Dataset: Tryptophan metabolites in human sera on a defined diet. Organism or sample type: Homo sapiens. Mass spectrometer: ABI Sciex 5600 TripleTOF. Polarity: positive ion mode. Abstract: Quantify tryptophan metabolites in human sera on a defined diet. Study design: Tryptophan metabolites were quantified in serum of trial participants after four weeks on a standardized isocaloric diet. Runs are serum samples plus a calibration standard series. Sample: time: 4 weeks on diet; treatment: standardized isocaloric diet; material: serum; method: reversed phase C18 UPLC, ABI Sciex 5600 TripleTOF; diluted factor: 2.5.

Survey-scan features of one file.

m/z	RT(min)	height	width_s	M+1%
225.281	0.58	9.3e2	11	-
82.019	0.62	7.1e2	9	-
145.048	0.62	6.5e2	7	-
110.018	0.65	1.8e3	11	-
130.097	0.69	1.7e3	14	-
156.091	0.69	1.7e3	14	-
272.974	0.69	1.7e3	11	-
147.126	0.69	1.4e3	14	-
84.087	0.69	6.4e2	12	-
175.136	0.73	4.3e3	25	-
104.115	0.77	1.6e3	9	-
170.109	0.77	8.3e2	25	11
162.128	0.81	2.2e3	9	-
313.070	0.85	7.7e2	16	12
430.962	0.88	5.7e4	14	6
362.967	0.88	3.7e4	14	5
498.959	0.88	3.1e4	9	7
242.951	0.88	8.9e3	14	-
446.939	0.88	6.4e3	11	7
378.943	0.88	3.9e3	14	6
294.971	0.88	3.4e3	14	-
174.955	0.88	2.3e3	14	-
219.105	0.88	2.1e3	16	-
327.088	0.88	1.9e3	16	11
310.947	0.88	7.2e2	11	-
463.079	0.88	6.8e2	14	15
226.974	0.92	7.0e4	14	4
158.979	0.92	4.4e4	14	-
90.983	0.92	1.5e4	16	-
203.073	0.96	8.2e4	7	12
162.128	0.96	1.4e4	9	-
140.080	0.96	9.6e3	9	-
280.122	0.96	8.3e3	7	10
257.175	0.96	7.4e3	7	-
114.076	0.96	4.4e3	11	-
104.115	0.96	2.4e3	9	-
169.074	0.96	1.9e3	7	-
152.046	0.96	1.0e3	7	-
170.002	0.96	9.6e2	7	-
151.061	0.96	9.2e2	7	-
296.100	0.96	8.1e2	9	-
371.145	0.96	6.5e2	11	-
116.080	1.00	1.9e4	7	-
258.137	1.00	6.5e3	7	-
70.069	1.00	4.3e3	9	-
245.100	1.00	3.9e3	9	-
284.111	1.00	2.2e3	7	-
130.061	1.00	2.1e3	9	-
294.036	1.00	2.0e3	11	-
147.090	1.00	1.7e3	7	-
138.066	1.00	1.0e3	9	-
241.056	1.00	6.0e2	9	-
118.096	1.04	1.4e4	9	13
230.120	1.04	1.6e3	14	-
278.153	1.04	1.3e3	7	-
277.150	1.04	1.0e3	11	-
166.098	1.04	9.4e2	11	-
130.097	1.08	2.6e3	12	-
187.076	1.08	8.1e2	14	-
54.011	1.11	6.7e3	9	-
229.178	1.11	3.5e3	14	16
241.180	1.11	9.8e2	16	22
79.026	1.19	4.9e4	9	6
64.001	1.19	7.0e3	9	-
137.059	1.19	3.5e3	12	-
170.054	1.19	2.1e3	14	-
61.014	1.19	1.6e3	9	-
91.061	1.23	8.6e2	14	-
132.113	1.27	6.1e3	23	-
86.103	1.38	6.9e3	23	-
130.061	1.38	2.3e3	9	10
84.050	1.38	8.6e2	9	-
294.187	1.65	9.7e2	14	23
86.066	1.73	2.7e3	9	-
153.080	1.73	1.8e3	14	-
276.175	1.73	1.2e3	14	13
225.280	1.73	7.2e2	9	-
232.179	1.84	4.7e3	7	-
162.073	2.03	6.0e2	14	-
192.084	2.07	1.1e3	9	-
209.113	2.07	1.0e3	9	-
120.091	2.19	4.5e4	7	12
166.102	2.19	3.9e4	7	14
103.062	2.19	3.5e3	9	-
107.058	2.19	9.1e2	9	12
149.073	2.23	1.9e3	9	14
131.060	2.23	1.8e3	9	-
167.073	2.42	1.2e3	9	-
247.155	2.42	1.0e3	14	-
352.352	2.42	8.8e2	16	-
262.066	2.46	1.1e3	9	17
211.129	2.65	6.7e2	9	-
328.175	2.69	1.2e3	9	-
310.162	2.69	1.0e3	9	-
100.083	2.72	4.0e3	9	9
204.028	2.84	6.8e2	11	-
188.088	3.03	1.1e5	7	-
189.092	3.03	4.4e4	7	-
130.077	3.03	1.8e3	7	-
143.085	3.03	7.8e2	9	-
227.103	3.03	7.3e2	7	-
217.127	3.11	1.5e3	11	12
176.091	3.22	1.2e4	9	-
109.074	3.22	8.0e2	9	-
246.196	3.26	1.1e4	11	19
185.146	3.34	3.4e3	7	-
126.102	3.34	8.0e2	16	-
352.352	3.38	3.1e3	9	37
79.026	3.38	1.0e3	60	-
210.945	3.38	6.5e2	14	-
181.090	3.53	1.5e4	9	14
166.103	3.72	2.0e3	14	-
239.175	3.76	1.1e3	11	-
284.238	3.76	7.0e2	14	-
114.100	3.80	7.1e2	9	-
239.114	3.84	1.1e3	14	-
181.103	3.84	8.9e2	16	-
213.134	3.84	7.2e2	14	-
352.352	3.91	8.4e2	37	-
188.089	3.95	2.3e3	12	-
114.101	3.99	1.0e3	7	-
263.167	4.03	1.9e3	7	-
158.976	4.03	1.8e3	32	-
130.978	4.03	1.5e3	55	10
112.965	4.03	1.1e3	51	-
186.076	4.03	8.3e2	34	-
195.933	4.03	6.2e2	51	-
169.102	4.10	2.7e3	9	21
227.113	4.10	2.6e3	11	-
151.089	4.10	1.8e3	12	9
187.115	4.10	9.0e2	11	-
173.097	4.14	2.1e3	9	-
195.082	4.14	7.1e2	7	-
123.091	4.22	1.5e3	16	-
95.092	4.22	7.8e2	9	-
141.104	4.22	7.7e2	9	-
305.191	4.33	2.0e3	7	-
156.117	4.33	9.2e2	18	-
139.088	4.33	8.7e2	16	-
128.118	4.33	8.6e2	16	-
283.206	4.33	7.3e2	7	-
241.277	4.33	6.7e2	9	-
197.147	4.45	1.5e3	16	-
211.115	4.68	1.1e3	9	-
253.131	4.68	9.0e2	16	-
153.104	4.68	8.4e2	7	-
213.132	4.68	6.9e2	12	-
171.116	4.68	6.9e2	9	-
195.121	4.68	6.9e2	14	-
105.042	4.79	1.1e4	7	-
217.129	4.79	6.9e3	7	12
202.067	4.79	4.0e3	7	13
258.130	4.79	8.4e2	14	-
77.044	4.79	7.4e2	9	-
181.086	4.79	7.3e2	11	-
130.061	4.91	6.9e2	11	-
187.114	5.10	3.0e3	7	-
227.112	5.10	2.5e3	18	-
120.091	5.14	2.5e3	7	-
166.102	5.14	9.9e2	9	-
195.100	5.18	7.0e3	9	16
190.068	5.22	1.0e3	9	-
215.147	5.22	6.8e2	14	-
209.099	5.41	6.8e3	7	14
123.091	5.41	2.4e3	9	14
141.104	5.41	1.3e3	7	-
95.093	5.41	1.3e3	9	-
151.089	5.41	1.1e3	7	-
258.046	5.41	1.0e3	18	-
289.193	5.41	8.3e2	9	-
352.352	5.45	6.6e2	25	-
153.105	5.48	1.2e3	14	-
227.151	5.56	1.1e4	18	-
285.161	5.56	8.0e3	16	-
170.134	5.56	5.3e3	9	-
316.095	5.56	2.4e3	14	-
123.091	5.56	1.0e3	9	-
289.190	5.60	2.1e3	12	-
169.101	5.71	8.7e2	9	-
211.164	5.75	2.9e3	14	-
231.147	5.75	7.9e2	11	-
145.943	5.75	7.9e2	9	-
181.101	5.75	7.5e2	11	-
333.226	5.91	6.6e2	14	-
157.101	6.02	6.2e2	9	-
194.134	6.06	6.0e3	14	18
172.150	6.06	4.7e3	14	13
155.121	6.06	3.6e3	11	17
109.110	6.06	1.9e3	11	-
212.147	6.06	1.1e3	14	-
197.137	6.10	9.0e2	21	-
255.147	6.10	6.8e2	18	-
96.968	6.14	2.4e3	37	-
186.240	6.14	1.7e3	9	-
112.965	6.14	1.6e3	32	-
89.946	6.14	1.1e3	21	-
117.945	6.14	1.1e3	32	-
352.351	6.14	9.3e2	28	-
335.162	6.14	9.1e2	9	-
124.975	6.14	8.3e2	32	-
279.124	6.14	8.3e2	14	-
98.968	6.14	7.4e2	30	-
203.073	6.14	6.6e2	14	-
201.132	6.17	1.0e4	9	-
242.133	6.17	2.2e3	16	-
289.183	6.17	1.9e3	18	-
286.232	6.25	5.6e3	7	-
139.088	6.25	6.7e2	14	-
377.259	6.29	8.2e2	14	-
241.130	6.33	7.8e3	7	-
201.132	6.33	6.8e3	9	-
303.211	6.33	1.8e3	9	-
397.207	6.33	1.2e3	7	-
186.076	6.33	1.1e3	60	11
217.128	6.33	7.1e2	14	-
153.037	6.37	8.6e2	11	-
175.051	6.37	7.9e2	9	-
206.102	6.40	1.8e3	7	-
239.114	6.40	6.4e2	34	23
197.137	6.44	4.6e3	14	-
255.147	6.44	3.1e3	9	-
133.113	6.44	7.8e2	14	-
179.124	6.44	7.8e2	11	-
215.149	6.44	6.6e2	11	-
285.162	6.44	6.1e2	23	-
241.130	6.56	4.3e3	14	-
153.037	6.75	1.5e3	9	-
175.051	6.75	1.1e3	11	-
173.096	6.75	7.6e2	11	-
183.120	6.79	7.0e2	11	-
301.151	6.83	1.4e3	21	-
155.121	6.83	1.0e3	9	-
273.198	6.98	1.0e3	14	17
301.150	7.17	1.3e3	11	-
132.056	7.21	9.5e2	7	-
176.087	7.25	8.8e2	9	-
130.076	7.25	7.8e2	9	-
185.133	7.32	8.3e2	11	12
271.184	7.36	2.0e3	9	-
311.181	7.36	1.8e3	9	24
253.170	7.36	9.2e2	9	-
211.116	7.40	7.8e3	7	13
171.118	7.40	7.7e3	7	13
125.107	7.40	5.8e3	7	-
283.081	7.40	3.7e3	7	-
195.119	7.40	2.5e3	9	12
97.109	7.40	2.0e3	7	-
109.110	7.40	8.3e2	9	-
107.094	7.40	8.1e2	7	-
227.083	7.40	8.1e2	7	-
155.121	7.40	7.7e2	9	-
143.120	7.40	6.4e2	7	-
135.093	7.40	6.1e2	7	-
273.200	7.44	1.7e3	14	-
187.115	7.44	1.5e3	16	-
157.100	7.44	1.0e3	9	-
169.102	7.44	9.1e2	11	-
153.105	7.44	7.3e2	7	16
255.148	7.48	1.3e4	14	-
215.150	7.48	1.0e4	14	-
299.179	7.48	8.4e2	11	-
233.163	7.51	5.1e3	9	18
256.152	7.51	4.6e3	11	-
216.153	7.51	3.7e3	11	18
129.066	7.51	3.4e3	11	-
327.112	7.51	2.2e3	11	28
286.081	7.51	2.1e3	9	-
197.136	7.51	2.0e3	7	-
111.053	7.51	1.3e3	16	-
277.133	7.51	1.2e3	9	-
101.068	7.51	8.7e2	11	-
289.090	7.51	7.9e2	7	-
310.236	7.55	2.0e3	14	-
293.171	7.55	6.0e2	11	-
208.152	7.59	1.9e3	9	-
273.199	7.63	1.2e4	7	17
301.151	7.63	4.4e3	12	-
314.201	7.63	2.6e3	9	18
186.167	7.63	2.6e3	7	-
169.139	7.63	1.3e3	9	-
300.178	7.63	1.0e3	21	-
152.030	7.71	2.8e3	11	-
195.119	7.71	2.0e3	23	-
109.110	7.71	1.1e3	9	-
155.121	7.71	6.1e2	14	-
361.261	7.74	1.3e3	11	28
299.179	7.82	1.3e3	7	-
259.182	7.82	9.5e2	7	18
139.124	7.90	1.7e3	9	-
311.180	7.90	6.6e2	9	-
195.119	8.05	1.0e3	14	-
227.151	8.13	8.1e2	14	-
177.108	8.20	1.1e3	9	-
237.135	8.24	1.3e3	11	-
267.149	8.24	1.1e3	18	-
197.136	8.24	7.9e2	18	14
449.324	8.24	7.0e2	18	-
139.124	8.36	2.3e3	9	-
157.137	8.36	6.6e2	14	-
333.182	8.43	7.0e3	7	23
211.115	8.51	6.3e2	11	-
341.131	8.55	9.6e2	16	-
331.243	8.59	4.4e3	12	22
327.215	8.59	2.9e3	12	-
313.196	8.59	1.0e3	18	-
269.202	8.59	7.0e2	16	-
273.198	8.59	6.2e2	23	-
130.076	8.63	1.8e3	12	-
229.166	8.66	1.3e5	9	-
269.163	8.66	1.3e5	9	20
230.169	8.66	7.0e4	9	8
171.117	8.66	2.1e4	9	8
247.180	8.66	1.9e4	9	9
125.106	8.66	9.2e3	9	7
300.098	8.66	4.9e3	9	-
211.154	8.66	3.2e3	9	10
228.447	8.66	2.3e3	11	-
153.105	8.66	1.1e3	9	-
292.243	8.66	1.0e3	25	-
268.317	8.66	9.2e2	16	-
107.094	8.66	8.1e2	9	-
143.119	8.66	7.2e2	16	-
135.092	8.66	7.1e2	14	-
234.170	8.70	8.1e2	14	-
225.132	8.74	7.4e2	16	-
127.122	8.74	6.7e2	9	-
185.136	8.78	1.2e3	7	-
225.134	8.78	8.4e2	14	-
229.166	8.82	1.1e5	7	21
269.164	8.82	8.5e4	7	18
171.118	8.82	9.9e3	9	10
300.098	8.82	6.8e3	7	20
125.106	8.82	5.3e3	9	-
285.135	8.82	2.3e3	9	-
211.154	8.82	1.6e3	9	-
303.107	8.82	1.5e3	7	-
291.150	8.82	1.4e3	9	-
341.130	8.82	8.7e2	9	-
153.105	8.82	8.0e2	9	-
314.268	8.93	4.4e3	11	-
158.976	8.93	1.6e3	12	-
96.968	8.93	1.6e3	14	-
209.136	8.93	1.0e3	11	-
222.169	9.05	2.8e3	11	20
200.184	9.05	2.3e3	11	24
183.156	9.05	1.1e3	11	-
119.096	9.20	9.2e2	9	-
130.977	9.28	1.1e3	28	-
212.186	9.35	1.4e4	9	-
252.184	9.35	6.7e3	9	-
295.184	9.35	4.0e3	11	-
60.048	9.35	7.7e2	14	-
255.185	9.35	6.5e2	16	-
124.975	9.39	6.5e2	25	-
223.117	9.43	1.2e4	9	-
201.132	9.43	3.6e3	7	13
209.138	9.43	1.9e3	9	-
352.285	9.51	6.1e2	18	38
355.147	9.66	6.0e2	14	33
283.182	9.70	2.8e4	7	16
243.184	9.70	1.8e4	7	18
261.197	9.70	8.6e3	7	17
157.100	9.70	2.4e3	7	-
225.172	9.70	1.2e3	7	-
305.167	9.70	6.4e2	18	-
328.284	9.74	1.3e3	9	-
288.220	9.74	1.2e3	18	19
229.167	9.74	7.6e2	16	-
197.100	9.74	6.8e2	14	-
315.169	9.74	6.1e2	11	-
212.041	9.78	2.2e3	7	13
327.213	9.85	9.4e3	12	20
287.216	9.85	5.6e3	14	-
191.124	9.85	6.6e2	16	-
243.184	10.01	1.7e4	9	-
283.182	10.01	1.6e4	11	-
327.214	10.01	6.3e3	9	-
185.135	10.01	4.7e3	7	-
125.107	10.01	2.6e3	9	-
153.105	10.01	9.3e2	9	-
331.246	10.01	7.3e2	11	-
135.092	10.01	6.6e2	14	-
199.152	10.04	1.1e3	9	-
327.214	10.31	2.1e3	9	23
295.184	10.31	1.3e3	18	21
373.261	10.31	8.0e2	14	-
277.070	10.39	9.9e3	7	-
237.134	10.39	3.6e3	9	-
215.150	10.39	2.1e3	11	-
330.301	10.39	1.5e3	14	-
255.185	10.39	1.1e3	21	17
197.173	10.43	3.0e3	11	-
254.199	10.43	1.2e3	11	-
179.160	10.43	1.1e3	11	-
213.168	10.43	8.9e2	11	-
161.147	10.43	7.0e2	14	15
226.203	10.47	1.5e4	7	-
236.186	10.47	1.4e4	14	8
214.202	10.47	1.3e4	11	14
266.201	10.47	8.6e3	7	-
